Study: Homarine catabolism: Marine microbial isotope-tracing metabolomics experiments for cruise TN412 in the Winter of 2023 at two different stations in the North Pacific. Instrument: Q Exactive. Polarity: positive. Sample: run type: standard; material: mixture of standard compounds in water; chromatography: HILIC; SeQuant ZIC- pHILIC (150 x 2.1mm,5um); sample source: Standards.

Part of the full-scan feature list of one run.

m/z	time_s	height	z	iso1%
112.175	814	2.8e4	-	-
105.070	814	2.7e4	-	-
349.055	816	4.1e4	-	-
542.941	816	3.1e4	-	-
498.951	816	3.0e4	-	-
499.952	816	2.6e4	-	-
102.034	817	1.1e5	-	-
112.087	818	2.6e5	-	-
101.071	818	2.0e5	-	-
140.082	818	1.3e5	-	-
137.082	818	1.3e5	-	-
117.066	818	9.0e4	-	-
162.076	818	7.4e4	-	-
136.087	818	6.6e4	-	-
216.006	818	6.3e4	-	-
143.082	818	5.9e4	-	-
128.082	818	5.8e4	-	-
152.082	818	5.7e4	-	-
87.092	818	5.4e4	-	-
112.051	818	5.4e4	-	-
116.082	818	5.0e4	-	-
88.022	818	4.8e4	-	-
101.028	818	4.5e4	-	-
146.118	818	4.2e4	-	-
127.087	818	4.2e4	-	-
153.077	818	4.2e4	-	-
114.067	818	4.1e4	-	-
115.087	818	4.0e4	-	-
167.093	818	3.8e4	-	-
175.098	818	3.8e4	-	-
150.078	818	3.5e4	-	-
134.027	818	3.1e4	-	-
85.051	818	2.6e4	-	-
195.975	819	5.0e4	-	-
98.978	819	2.8e4	-	-
286.071	820	8.2e4	-	-
97.077	821	1.5e5	-	-
102.067	821	1.3e5	-	-
113.071	821	1.1e5	-	-
141.114	821	9.8e4	-	-
126.066	821	8.3e4	-	-
123.067	821	7.2e4	-	-
151.098	821	5.1e4	-	-
99.067	821	5.1e4	-	-
218.003	821	3.3e4	-	-
113.082	821	3.0e4	-	-
126.103	821	3.0e4	-	-
229.950	821	2.7e4	-	-
89.060	821	2.7e4	-	-
149.082	822	4.2e4	-	-
278.994	822	3.9e4	-	-
212.938	822	3.6e4	-	-
165.114	822	3.4e4	-	-
120.033	822	3.0e4	-	-
90.526	823	7.4e4	-	-
352.981	824	3.9e4	-	-
502.915	824	2.8e4	-	-
217.006	825	3.1e4	-	-
94.546	826	1.2e5	-	-
91.030	826	3.1e4	-	-
248.053	826	2.9e4	-	-
88.113	827	5.5e4	-	-
184.057	827	2.8e4	-	-
213.016	829	4.1e4	-	-
191.957	829	3.1e4	-	-
500.949	829	2.6e4	-	-
97.029	830	1.4e5	-	-
95.050	830	1.2e5	-	-
254.999	830	3.1e4	-	-
290.269	830	2.9e4	-	-
140.004	831	2.8e5	-	-
114.956	831	1.4e5	-	-
278.064	831	8.7e4	-	-
116.011	831	3.1e4	-	-
155.107	831	2.9e4	-	-
453.999	831	2.8e4	-	-
348.071	831	2.6e4	-	-
101.071	832	1.6e5	-	-
140.082	832	8.7e4	-	-
324.033	832	5.4e4	-	-
77.039	832	4.4e4	-	-
215.164	833	2.8e4	-	-
412.948	833	2.6e4	-	-
94.547	834	1.4e5	-	-
95.050	834	1.2e5	-	-
308.029	834	1.1e5	1	26
261.037	834	1.1e5	-	-
101.028	834	3.0e4	-	-
111.117	834	2.7e4	-	-
248.170	834	2.6e4	-	-
164.136	834	2.6e4	-	-
428.037	835	9.3e4	-	-
113.110	835	7.6e4	-	-
121.958	835	2.7e4	-	-
450.007	836	3.8e4	-	-
131.118	836	3.0e4	-	-
110.072	837	2.6e5	-	-
137.082	837	2.4e5	-	-
140.082	837	2.1e5	-	-
122.072	837	1.9e5	-	-
95.061	837	1.5e5	-	-
126.066	837	1.5e5	-	-
123.067	837	1.5e5	-	-
149.082	837	1.0e5	-	-
143.082	837	9.4e4	-	-
491.033	837	8.6e4	-	-
138.066	837	8.3e4	-	-
111.092	837	8.1e4	-	-
132.102	837	7.6e4	-	-
195.088	837	7.0e4	-	-
127.087	837	6.1e4	-	-
109.077	837	6.0e4	-	-
166.098	837	6.0e4	-	-
108.056	837	5.2e4	-	-
134.071	837	5.1e4	-	-
272.970	837	3.9e4	-	-
234.134	837	3.8e4	-	-
179.997	837	3.1e4	-	-
180.087	837	3.0e4	-	-
105.070	837	2.8e4	-	-
135.067	837	2.6e4	-	-
122.097	837	2.6e4	-	-
96.056	837	2.6e4	-	-
87.092	838	1.4e5	-	-
60.057	838	1.2e5	-	-
151.098	838	1.2e5	-	-
114.067	838	8.4e4	-	-
156.077	838	7.8e4	-	-
165.114	838	6.0e4	-	-
103.087	838	5.3e4	-	-
129.066	838	5.1e4	-	-
85.052	838	4.0e4	-	-
101.035	838	3.6e4	-	-
91.051	838	2.8e4	-	-
102.055	838	2.6e4	-	-
468.017	839	3.5e4	-	-
72.045	839	3.1e4	-	-
102.067	840	2.1e5	-	-
117.066	840	1.8e5	-	-
95.044	840	1.8e5	-	-
84.056	840	1.6e5	-	-
100.040	840	1.3e5	-	-
89.072	840	1.3e5	-	-
85.077	840	1.1e5	-	-
103.051	840	9.7e4	-	-
128.082	840	9.7e4	-	-
96.958	840	7.9e4	-	-
100.051	840	6.5e4	-	-
69.045	840	5.6e4	-	-
137.984	840	4.5e4	-	-
163.033	840	2.8e4	-	-
115.051	840	2.8e4	-	-
80.980	840	2.7e4	-	-
90.092	841	1.2e5	-	-
178.123	841	2.9e4	-	-
64.017	841	2.7e4	-	-
60.058	841	5.0e4	-	-
165.071	843	1.6e5	-	-
232.984	843	6.4e4	-	-
199.006	843	6.4e4	-	-
166.071	843	5.0e4	-	-
238.988	843	4.6e4	-	-
91.030	843	3.9e4	-	-
95.546	843	2.9e4	-	-
231.983	844	1.9e5	-	-
171.960	844	6.0e4	-	-
84.064	844	3.6e4	-	-
221.024	844	3.1e4	-	-
94.546	845	1.2e5	-	-
253.953	845	2.7e4	-	-
95.050	846	1.2e5	-	-
83.537	846	6.7e4	-	-
185.026	846	2.8e4	-	-
199.042	848	2.5e5	-	-
279.002	848	3.2e4	-	-
247.961	848	3.1e4	-	-
112.051	849	3.0e4	-	-
134.999	850	3.3e4	-	-
107.071	851	3.6e4	-	-
290.269	851	3.1e4	-	-
75.100	852	5.7e4	-	-
567.062	852	3.5e4	-	-
132.102	852	2.7e4	-	-
140.021	853	9.3e4	-	-
137.984	853	3.3e4	-	-
605.009	853	2.9e4	-	-
153.091	853	2.7e4	-	-
180.045	854	1.5e5	-	-
165.064	854	3.8e4	-	-
253.965	854	3.4e4	-	-
405.010	855	2.6e5	1	14
589.032	855	1.2e5	1	28
113.110	855	8.3e4	-	-
319.115	855	3.0e4	-	-
94.546	856	1.5e5	-	-
422.036	856	7.2e4	-	-
496.918	856	3.9e4	-	-
102.034	857	1.3e5	-	-
101.028	857	4.2e4	-	-
280.999	857	2.7e4	-	-
